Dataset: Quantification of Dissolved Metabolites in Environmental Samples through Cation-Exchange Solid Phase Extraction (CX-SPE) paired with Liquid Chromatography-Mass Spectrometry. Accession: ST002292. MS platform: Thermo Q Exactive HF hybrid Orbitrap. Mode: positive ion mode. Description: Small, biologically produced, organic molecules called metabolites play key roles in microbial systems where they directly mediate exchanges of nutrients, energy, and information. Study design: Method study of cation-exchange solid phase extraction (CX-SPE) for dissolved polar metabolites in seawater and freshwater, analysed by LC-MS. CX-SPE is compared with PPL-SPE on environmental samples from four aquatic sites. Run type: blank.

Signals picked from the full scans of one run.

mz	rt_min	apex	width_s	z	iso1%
271.996	2.14	7.7e4	5	-	-
177.112	2.14	6.0e4	9	-	-
324.077	2.14	4.4e4	23	-	-
653.146	2.14	4.4e4	6	-	-
155.082	2.14	3.6e4	27	-	-
191.045	2.14	3.5e4	4	-	-
339.264	2.14	3.1e4	7	-	-
438.179	2.14	2.9e4	6	-	-
103.087	2.15	1.1e5	11	-	-
133.086	2.15	8.8e4	6	-	-
96.081	2.15	8.7e4	22	-	-
143.118	2.15	8.7e4	8	-	-
208.097	2.15	8.5e4	13	-	-
340.260	2.15	5.6e4	9	-	-
134.060	2.15	4.7e4	13	-	-
183.149	2.15	3.9e4	7	-	-
164.092	2.15	3.8e4	4	-	-
199.144	2.15	3.4e4	7	-	-
678.996	2.15	3.3e4	15	-	-
398.125	2.15	2.7e4	7	-	-
140.986	2.15	2.6e4	7	-	-
201.074	2.15	2.6e4	5	-	-
207.124	2.17	2.6e4	12	-	-
207.113	2.17	2.2e4	7	-	-
227.299	2.17	2.2e4	6	-	-
200.107	2.18	5.8e4	7	-	-
122.060	2.18	5.2e4	13	-	-
165.102	2.20	1.1e5	32	-	-
382.259	2.20	8.0e4	8	-	-
145.076	2.20	7.2e4	16	-	-
180.066	2.20	6.6e4	10	-	-
138.066	2.20	5.4e4	39	-	-
225.159	2.20	4.6e4	11	-	-
258.218	2.20	3.4e4	4	-	-
280.121	2.20	3.1e4	26	-	-
79.042	2.20	3.1e4	11	-	-
181.076	2.20	3.0e4	7	-	-
131.061	2.21	1.4e5	7	-	-
249.095	2.21	1.1e5	7	-	-
133.076	2.21	5.5e4	6	-	-
163.087	2.21	4.5e4	19	-	-
84.081	2.21	3.6e4	39	-	-
277.155	2.21	2.5e4	13	-	-
302.139	2.21	2.5e4	41	-	-
129.102	2.23	9.5e4	7	-	-
285.229	2.23	7.8e4	7	-	-
245.139	2.23	5.3e4	4	-	-
169.086	2.23	4.3e4	10	-	-
238.144	2.23	4.0e4	48	-	-
163.050	2.24	1.4e5	6	-	-
187.144	2.24	1.3e5	5	-	-
198.087	2.24	1.3e5	5	-	-
201.066	2.24	1.0e5	9	-	-
116.017	2.24	9.3e4	3	-	-
245.197	2.24	9.2e4	4	-	-
178.086	2.24	8.4e4	10	-	-
137.071	2.24	8.1e4	9	-	-
155.118	2.24	6.6e4	13	-	-
205.086	2.24	6.3e4	7	-	-
195.113	2.24	5.9e4	8	-	-
318.239	2.24	5.7e4	5	-	-
242.175	2.24	5.6e4	7	-	-
120.081	2.24	5.5e4	28	-	-
260.186	2.24	5.1e4	5	-	-
232.097	2.24	4.3e4	5	-	-
238.108	2.24	4.2e4	6	-	-
224.082	2.24	4.2e4	11	-	-
224.092	2.24	4.1e4	11	-	-
315.158	2.24	4.1e4	16	-	-
139.075	2.24	3.8e4	8	-	-
84.045	2.24	3.2e4	41	-	-
113.060	2.24	3.2e4	38	-	-
154.098	2.24	2.8e4	33	-	-
190.086	2.26	1.4e5	4	-	-
199.050	2.26	1.2e5	4	-	-
196.097	2.26	1.1e5	6	-	-
121.040	2.26	1.1e5	4	-	-
154.086	2.26	1.1e5	7	-	-
182.118	2.26	1.1e5	31	-	-
200.128	2.26	1.0e5	16	-	-
217.107	2.26	1.0e5	5	-	-
198.113	2.26	1.0e5	6	-	-
224.128	2.26	9.6e4	6	-	-
240.077	2.26	9.4e4	5	-	-
139.087	2.26	8.8e4	20	-	-
202.144	2.26	8.4e4	4	-	-
215.045	2.26	7.5e4	5	-	-
197.071	2.26	7.5e4	19	-	-
210.112	2.26	7.5e4	33	-	-
185.129	2.26	7.4e4	6	-	-
148.087	2.26	7.4e4	26	-	-
216.066	2.26	7.2e4	5	-	-
141.102	2.26	6.9e4	18	-	-
176.071	2.26	6.9e4	4	-	-
184.097	2.26	6.7e4	12	-	-
106.066	2.26	6.5e4	6	-	-
181.097	2.26	6.3e4	12	-	-
220.097	2.26	5.7e4	7	-	-
216.123	2.26	5.7e4	13	-	-
167.045	2.26	5.6e4	5	-	-
237.066	2.26	5.6e4	8	-	-
186.092	2.26	5.6e4	5	-	-
214.143	2.26	5.5e4	21	-	-
169.097	2.26	5.4e4	13	-	-
164.071	2.26	5.4e4	7	-	-
228.160	2.26	5.2e4	7	-	-
120.056	2.26	5.2e4	18	-	-
225.123	2.26	5.2e4	8	-	-
227.139	2.26	5.1e4	19	-	-
226.108	2.26	5.1e4	20	-	-
242.045	2.26	5.0e4	7	-	-
281.150	2.26	4.8e4	16	-	-
240.123	2.26	4.8e4	8	-	-
252.123	2.26	4.6e4	17	-	-
232.155	2.26	4.6e4	6	-	-
244.154	2.26	4.5e4	14	-	-
223.087	2.26	4.5e4	10	-	-
202.108	2.26	4.5e4	7	-	-
202.086	2.26	4.3e4	7	-	-
170.081	2.26	4.3e4	8	-	-
167.118	2.26	4.3e4	33	-	-
223.108	2.26	3.9e4	7	-	-
242.139	2.26	3.8e4	15	-	-
149.071	2.26	3.8e4	9	-	-
209.129	2.26	3.7e4	22	-	-
265.061	2.26	3.7e4	11	-	-
167.082	2.26	3.4e4	25	-	-
254.139	2.26	3.4e4	11	-	-
241.061	2.26	3.3e4	5	-	-
145.097	2.26	3.2e4	34	-	-
164.093	2.26	3.1e4	11	-	-
179.082	2.26	3.1e4	13	-	-
278.139	2.26	3.0e4	6	-	-
81.070	2.26	2.8e4	7	-	-
150.076	2.28	1.3e5	4	-	-
380.174	2.28	1.2e5	9	-	-
192.096	2.28	1.1e5	5	-	-
186.055	2.28	1.0e5	6	-	-
134.071	2.28	1.0e5	6	-	-
142.098	2.28	1.0e5	7	-	-
170.071	2.28	9.2e4	40	-	-
163.098	2.28	9.1e4	7	-	-
182.081	2.28	8.5e4	6	-	-
82.066	2.28	8.1e4	6	-	-
315.192	2.28	6.7e4	7	-	-
198.067	2.28	6.5e4	6	-	-
247.166	2.28	5.6e4	6	-	-
238.061	2.28	5.4e4	7	-	-
372.238	2.28	3.9e4	4	-	-
135.081	2.28	3.7e4	8	-	-
183.113	2.28	3.5e4	15	-	-
235.108	2.28	3.4e4	11	-	-
299.160	2.28	3.2e4	24	-	-
167.093	2.28	3.1e4	22	-	-
244.118	2.28	2.6e4	13	-	-
233.186	2.29	1.4e5	5	-	-
105.045	2.29	1.2e5	22	-	-
198.124	2.29	7.7e4	18	-	-
394.190	2.29	7.6e4	7	-	-
233.056	2.31	7.7e4	7	-	-
190.108	2.31	6.8e4	14	-	-
506.206	2.31	4.8e4	16	-	-
91.095	2.31	3.5e4	36	-	-
422.184	2.32	9.7e4	24	-	-
230.248	2.32	6.4e4	153	-	-
461.139	2.32	4.9e4	26	-	-
96.058	2.32	2.9e4	22	-	-
227.297	2.32	2.6e4	10	-	-
385.197	2.32	2.4e4	17	-	-
336.147	2.34	7.9e4	14	-	-
212.901	2.34	2.8e4	25	-	-
216.095	2.34	2.7e4	7	-	-
89.080	2.34	2.2e4	6	-	-
61.062	2.34	2.2e4	32	-	-
252.049	2.36	4.0e4	64	-	-
445.667	2.36	3.6e4	30	-	-
140.118	2.36	2.7e4	33	-	-
245.113	2.36	2.6e4	18	-	-
162.066	2.36	1.8e4	8	-	-
446.168	2.37	1.3e5	32	-	-
447.159	2.37	7.2e4	21	-	-
505.222	2.37	7.0e4	25	-	-
258.170	2.37	5.9e4	12	-	-
249.124	2.37	4.9e4	41	-	-
474.144	2.37	4.7e4	7	-	-
438.179	2.37	4.4e4	21	-	-
410.184	2.37	2.8e4	38	-	-
524.216	2.37	2.8e4	14	-	-
160.097	2.39	9.8e4	24	-	-
117.103	2.39	2.6e4	63	-	-
134.118	2.39	2.4e4	17	-	-
484.058	2.39	2.1e4	9	-	-
193.095	2.40	6.7e4	29	-	-
251.223	2.40	2.6e4	26	-	-
91.042	2.40	2.2e4	11	-	-
512.504	2.40	2.0e4	10	-	-
179.126	2.40	2.0e4	20	-	-
247.165	2.40	1.6e4	9	-	-
656.253	2.42	8.8e4	22	-	-
315.301	2.42	3.8e4	23	-	-
117.066	2.42	2.8e4	100	-	-
226.122	2.42	2.6e4	20	-	-
477.226	2.42	2.2e4	6	-	-
73.065	2.42	2.2e4	27	-	-
297.160	2.42	2.1e4	9	-	-
339.621	2.43	9.8e4	40	-	-
421.200	2.43	8.4e4	45	-	-
173.079	2.43	7.9e4	27	-	-
503.124	2.43	7.4e4	59	-	-
578.275	2.43	5.3e4	38	-	-
550.709	2.43	4.6e4	13	-	-
280.121	2.43	4.0e4	23	-	-
215.103	2.43	2.7e4	35	-	-
411.260	2.43	2.7e4	14	-	-
153.077	2.43	2.3e4	26	-	-
579.688	2.43	2.2e4	12	-	-
85.040	2.43	2.1e4	26	-	-
523.232	2.43	2.0e4	6	-	-
220.133	2.43	2.0e4	27	-	-
243.134	2.43	1.8e4	10	-	-
453.190	2.43	1.8e4	8	-	-
420.121	2.45	1.2e5	32	-	-
126.078	2.45	4.2e4	52	-	-
139.988	2.45	3.0e4	272	-	-
212.033	2.46	1.1e5	154	-	-
166.975	2.46	6.5e4	61	-	-
251.055	2.46	3.1e4	77	-	-
368.601	2.46	2.8e4	9	-	-
252.138	2.46	2.7e4	33	-	-
86.097	2.48	2.2e4	15	-	-
183.113	2.49	3.5e4	21	-	-
505.121	2.49	3.1e4	43	-	-
140.143	2.49	1.9e4	8	-	-
94.053	2.49	1.8e4	4	-	-
115.051	2.49	1.7e4	7	-	-
256.059	2.51	6.1e4	109	-	-
340.123	2.51	3.2e4	19	-	-
105.074	2.51	2.8e4	34	-	-
73.085	2.51	1.8e4	11	-	-
227.292	2.56	2.5e4	14	-	-
141.113	2.56	2.2e4	26	-	-
185.129	2.56	1.8e4	6	-	-
144.928	2.58	3.2e4	40	-	-
467.147	2.58	3.1e4	33	-	-
391.190	2.58	2.6e4	87	-	-
304.176	2.58	2.1e4	7	-	-
202.108	2.58	1.9e4	16	-	-
89.071	2.59	1.4e5	19	-	-
128.071	2.59	6.7e4	36	-	-
158.081	2.59	5.4e4	32	-	-
383.134	2.59	2.7e4	19	-	-
208.170	2.59	2.0e4	22	-	-
178.986	2.59	1.9e4	12	-	-
194.129	2.59	1.8e4	7	-	-
114.055	2.59	1.7e4	6	-	-
188.054	2.59	1.7e4	7	-	-
506.039	2.61	2.1e4	24	-	-
207.124	2.61	2.0e4	17	-	-
101.079	2.61	1.8e4	12	-	-
202.180	2.62	7.5e4	23	-	-
146.081	2.62	2.6e4	13	-	-
504.123	2.64	2.2e4	11	-	-
397.398	2.64	2.1e4	9	-	-
416.373	2.64	1.9e4	7	-	-
134.097	2.64	1.9e4	16	-	-
86.097	2.64	1.8e4	8	-	-
246.134	2.64	1.7e4	8	-	-
135.102	2.64	1.7e4	9	-	-
212.164	2.64	1.7e4	8	-	-
121.029	2.65	2.5e4	29	-	-
67.030	2.65	1.9e4	12	-	-
182.190	2.65	1.8e4	7	-	-
369.101	2.67	2.2e4	22	-	-
185.129	2.67	1.9e4	4	-	-
422.202	2.67	1.8e4	18	-	-
216.124	2.67	1.7e4	8	-	-
240.123	2.67	1.6e4	9	-	-
105.045	2.68	1.1e5	9	-	-
292.036	2.68	1.0e5	152	-	-
155.045	2.68	9.2e4	27	-	-
137.035	2.68	4.0e4	24	-	-
261.160	2.68	2.3e4	8	-	-
229.199	2.68	2.2e4	28	-	-
344.228	2.68	1.9e4	22	-	-
663.453	2.68	1.9e4	14	-	-
135.055	2.70	4.2e4	20	-	-
352.047	2.70	2.0e4	14	-	-
245.079	2.70	1.9e4	9	-	-
475.297	2.73	2.7e4	28	-	-
164.136	2.73	1.9e4	10	-	-
403.234	2.73	1.8e4	21	-	-
180.113	2.75	2.1e4	5	-	-
399.347	2.75	1.9e4	21	-	-
167.082	2.75	1.7e4	14	-	-
256.176	2.75	1.6e4	7	-	-
161.096	2.76	2.3e4	24	-	-
294.134	2.76	1.9e4	8	-	-
272.103	2.78	2.7e4	31	-	-
175.050	2.78	2.6e4	35	-	-
103.087	2.79	1.2e5	4	-	-
209.102	2.79	3.4e4	22	-	-
254.160	2.79	2.8e4	19	-	-
115.051	2.79	2.8e4	10	-	-
493.327	2.79	1.8e4	8	-	-
132.056	2.81	2.0e4	8	-	-
105.954	2.82	2.2e4	7	-	-
179.118	2.82	2.0e4	18	-	-
82.945	2.82	1.9e4	11	-	-
166.050	2.84	3.0e4	26	-	-
318.301	2.84	2.4e4	17	-	-
138.969	2.84	2.1e4	33	-	-
206.056	2.84	1.8e4	8	-	-
96.058	2.84	1.8e4	12	-	-
678.997	2.86	1.2e5	15	-	-
237.911	2.86	9.4e4	7	-	-
443.032	2.86	4.3e4	9	-	-
444.868	2.86	4.0e4	5	-	-
386.976	2.86	2.5e4	7	-	-
315.043	2.86	2.2e4	7	-	-
358.234	2.86	2.1e4	13	-	-
131.082	2.86	2.0e4	33	-	-
372.961	2.87	1.1e5	10	-	-
500.922	2.87	1.1e5	8	-	-
502.920	2.87	1.0e5	8	-	-
149.014	2.87	9.3e4	10	-	-
416.020	2.87	7.3e4	9	-	-
254.938	2.87	7.3e4	6	-	-
324.846	2.87	6.6e4	4	-	-
189.020	2.87	6.5e4	8	-	-
267.968	2.87	6.4e4	6	-	-
181.033	2.87	6.3e4	9	-	-
384.978	2.87	5.4e4	13	-	-
103.956	2.87	5.3e4	10	-	-
517.949	2.87	5.3e4	8	-	-
680.995	2.87	5.3e4	10	-	-
357.967	2.87	5.3e4	10	-	-
151.012	2.87	4.6e4	10	-	-
341.872	2.87	4.5e4	5	-	-
442.869	2.87	4.1e4	6	-	-
418.019	2.87	4.0e4	7	-	-
180.160	2.87	3.9e4	63	-	-
466.991	2.87	3.9e4	8	-	-
519.947	2.87	3.9e4	7	-	-
400.992	2.87	3.7e4	15	-	-
152.949	2.87	3.6e4	7	-	-
322.848	2.87	3.5e4	4	-	-
339.921	2.87	3.4e4	8	-	-
620.943	2.87	3.3e4	14	-	-
258.087	2.87	2.8e4	6	-	-
339.874	2.87	2.7e4	5	-	-
148.112	2.87	2.6e4	114	-	-
277.952	2.87	2.5e4	4	-	-
371.229	2.87	2.0e4	10	-	-
114.055	2.87	2.0e4	16	-	-
218.211	2.87	1.9e4	7	-	-
179.035	2.89	1.3e5	9	-	-
399.972	2.89	9.3e4	12	-	-
398.994	2.89	5.7e4	15	-	-
464.993	2.89	4.9e4	13	-	-
269.966	2.89	4.5e4	5	-	-
191.018	2.89	3.4e4	8	-	-
298.176	2.89	2.7e4	66	-	-
340.122	2.89	2.5e4	22	-	-
288.144	2.89	2.0e4	7	-	-
210.185	2.89	1.9e4	9	-	-
436.342	2.90	2.7e4	63	-	-
313.143	2.90	2.5e4	67	-	-
195.088	2.90	2.5e4	49	-	-
359.966	2.90	2.5e4	8	-	-
224.100	2.90	2.4e4	48	-	-
152.107	2.90	1.9e4	7	-	-
209.154	2.92	3.3e4	254	-	-
227.285	2.92	2.3e4	12	-	-
366.211	2.92	1.9e4	39	-	-
188.071	2.93	6.3e4	38	-	-
232.062	2.93	2.4e4	18	-	-
406.057	2.93	2.1e4	17	-	-
207.124	2.93	2.1e4	22	-	-
100.087	2.95	2.2e4	17	-	-
216.124	2.95	2.0e4	11	-	-
226.211	2.97	1.9e4	5	-	-
177.066	2.97	1.8e4	5	-	-
140.107	2.97	1.8e4	6	-	-
168.096	2.98	8.1e4	26	-	-
475.297	2.98	2.9e4	18	-	-
162.066	2.98	2.3e4	26	-	-
421.233	2.98	2.3e4	15	-	-
152.118	2.98	2.0e4	13	-	-
196.170	2.98	1.9e4	4	-	-
146.071	3.00	4.4e4	37	-	-
411.261	3.00	2.7e4	16	-	-
134.097	3.00	2.4e4	22	-	-
198.112	3.00	2.2e4	55	-	-
217.107	3.00	2.1e4	52	-	-
122.043	3.00	1.8e4	14	-	-
131.090	3.01	3.6e4	23	-	-
194.129	3.01	2.4e4	21	-	-
144.081	3.01	2.0e4	6	-	-
234.185	3.01	1.7e4	9	-	-
275.278	3.03	3.7e4	40	-	-
